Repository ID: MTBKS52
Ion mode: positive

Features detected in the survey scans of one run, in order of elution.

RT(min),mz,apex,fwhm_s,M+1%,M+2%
0.70,701.790,3.9e1,3,-,-
0.70,481.857,3.6e1,3,-,-
0.70,117.944,3.2e1,4,-,-
0.70,115.986,2.8e1,4,-,-
0.70,784.817,2.7e1,3,-,-
0.70,116.987,2.6e1,3,-,-
0.70,758.820,2.4e1,3,-,-
0.70,110.678,1.8e1,3,-,-
0.70,752.851,1.8e1,3,-,-
0.70,216.911,1.2e1,3,-,-
0.71,524.897,6.3e1,3,-,-
0.71,296.939,6.1e1,3,-,-
0.71,269.946,6.0e1,4,-,-
0.71,556.854,3.1e1,4,-,-
0.71,712.775,2.0e1,3,-,-
0.72,215.912,5.6e1,3,-,-
0.72,301.894,3.6e1,5,-,-
0.72,702.777,3.6e1,4,-,-
0.73,141.959,6.6e1,4,-,-
0.73,100.024,4.1e1,4,-,-
0.73,123.041,2.8e1,4,-,-
0.74,302.893,1.4e1,3,-,-
0.74,240.911,9.1e0,3,-,-
0.77,1081.476,6.1e1,2,-,-
0.77,1282.377,5.7e1,3,-,-
0.78,956.519,6.2e1,3,69,-
0.78,965.518,5.6e1,3,-,-
0.78,1466.280,5.4e1,3,-,-
0.79,1118.465,6.9e1,3,-,-
0.79,1298.361,6.6e1,2,-,-
0.79,1131.443,6.5e1,2,-,-
0.79,997.524,5.9e1,3,-,-
0.79,1386.331,5.3e1,4,-,-
0.79,1083.486,5.0e1,4,-,-
0.79,999.495,4.7e1,3,-,-
0.80,1049.482,6.7e1,3,-,-
0.80,1125.434,5.6e1,3,-,-
0.80,1333.344,3.2e1,3,-,-
0.80,1199.438,3.4e1,4,-,-
0.85,120.067,5.6e1,3,-,-
